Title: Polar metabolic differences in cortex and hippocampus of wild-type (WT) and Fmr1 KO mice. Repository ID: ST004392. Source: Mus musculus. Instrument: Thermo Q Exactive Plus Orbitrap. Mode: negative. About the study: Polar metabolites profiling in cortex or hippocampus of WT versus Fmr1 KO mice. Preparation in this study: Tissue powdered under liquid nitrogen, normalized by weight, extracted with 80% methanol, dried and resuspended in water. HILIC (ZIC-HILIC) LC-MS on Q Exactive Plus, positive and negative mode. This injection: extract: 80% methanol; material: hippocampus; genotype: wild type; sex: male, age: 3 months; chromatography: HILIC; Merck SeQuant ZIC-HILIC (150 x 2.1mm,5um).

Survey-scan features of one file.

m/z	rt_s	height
96.968	870	4.4e5
88.039	870	3.1e5
143.107	873	3.2e5
166.053	874	3.5e5
96.968	879	4.0e5
145.051	879	1.4e5
131.034	879	1.4e5
198.078	879	4.2e4
146.035	879	4.1e4
129.091	882	3.4e5
130.086	887	3.0e5
101.023	887	1.4e5
114.055	887	9.4e4
216.089	887	4.2e4
115.075	889	4.6e5
143.107	889	3.8e5
121.028	889	2.9e5
145.051	889	1.6e5
130.040	889	1.1e5
162.066	889	7.0e4
124.050	889	6.9e4
172.062	889	5.0e4
96.968	890	4.0e5
81.044	890	7.2e4
146.071	890	5.2e4
160.051	892	5.7e4
119.024	892	4.9e4
99.019	892	4.6e4
94.992	893	2.0e5
96.968	902	3.4e5
129.091	902	3.4e5
88.039	902	3.2e5
121.028	902	3.1e5
109.039	904	4.2e5
122.035	904	2.2e5
117.927	904	2.0e5
136.050	904	1.8e5
163.062	904	1.6e5
118.040	904	1.3e5
157.051	904	1.2e5
107.024	904	1.0e5
82.040	904	8.2e4
149.046	904	8.0e4
186.078	904	7.8e4
146.035	904	5.0e4
133.040	904	4.5e4
83.024	905	3.1e5
145.051	905	2.7e5
148.051	905	2.3e5
131.035	905	1.6e5
175.062	905	1.2e5
95.024	905	8.4e4
137.035	905	8.1e4
160.051	905	7.5e4
125.034	905	7.2e4
184.062	905	4.7e4
123.044	906	1.6e5
117.927	911	2.0e5
130.086	914	2.2e5
166.053	915	3.6e5
78.958	915	3.0e5
94.992	917	2.0e5
148.051	920	1.8e5
122.035	920	1.8e5
134.035	920	1.3e5
118.040	920	1.0e5
92.024	920	1.0e5
157.051	920	8.7e4
147.067	920	8.2e4
189.077	920	7.1e4
186.078	920	7.0e4
107.024	920	6.7e4
172.062	920	6.5e4
160.051	920	5.8e4
152.045	920	5.0e4
149.046	920	4.9e4
187.062	920	4.7e4
173.046	920	4.6e4
216.089	920	4.5e4
146.035	920	4.4e4
201.077	920	4.1e4
178.061	920	4.1e4
121.028	921	3.5e5
94.992	924	2.2e5
90.970	924	1.9e5
115.075	928	4.0e5
162.066	931	7.1e4
162.959	933	1.3e5
94.992	934	2.3e5
143.107	936	3.7e5
128.034	936	3.0e5
96.968	936	2.8e5
145.051	936	1.3e5
175.062	936	8.9e4
150.030	936	4.2e4
166.061	936	4.1e4
117.927	937	2.6e5
107.024	937	6.5e4
115.075	945	3.7e5
132.056	947	1.9e5
122.035	947	1.6e5
145.051	947	1.3e5
91.029	947	1.1e5
118.040	947	9.3e4
133.051	947	8.4e4
119.024	947	4.7e4
172.062	947	4.6e4
131.035	949	7.4e4
128.034	952	2.6e5
130.086	952	2.1e5
129.091	953	3.4e5
134.046	953	8.2e4
132.056	956	2.0e5
134.035	956	9.6e4
131.035	956	8.2e4
133.051	956	7.9e4
130.040	956	7.7e4
149.046	956	4.4e4
186.078	956	4.3e4
187.062	956	4.1e4
166.053	959	3.3e5
143.107	959	3.2e5
115.075	964	3.7e5
96.008	964	9.5e4
78.958	965	2.4e5
134.035	968	1.1e5
163.062	968	1.1e5
131.035	968	6.9e4
175.062	968	6.7e4
133.051	968	5.8e4
186.078	968	4.9e4
160.051	968	4.5e4
149.046	968	4.2e4
115.075	969	3.6e5
91.029	971	7.8e4
166.053	972	3.4e5
123.044	972	1.4e5
166.053	977	3.4e5
94.992	977	2.8e5
106.040	977	2.6e5
131.034	977	8.5e4
145.051	983	2.9e5
122.035	983	2.7e5
96.968	983	2.4e5
91.029	983	2.0e5
131.035	983	1.9e5
130.040	983	1.7e5
92.024	983	1.6e5
133.051	983	1.5e5
120.055	983	1.4e5
118.040	983	1.3e5
175.062	983	1.3e5
171.066	983	1.3e5
157.051	983	1.2e5
107.024	983	1.1e5
95.024	983	9.4e4
147.067	983	8.9e4
161.045	983	8.6e4
160.051	983	8.6e4
162.066	983	8.4e4
149.046	983	8.3e4
146.035	983	8.1e4
186.078	983	7.8e4
172.062	983	7.7e4
125.034	983	7.4e4
93.008	983	7.2e4
216.089	983	7.0e4
133.040	983	6.9e4
202.073	983	6.4e4
173.046	983	6.4e4
146.071	983	6.2e4
164.046	983	6.0e4
177.077	983	5.9e4
190.073	983	5.5e4
201.077	983	5.5e4
150.030	983	5.2e4
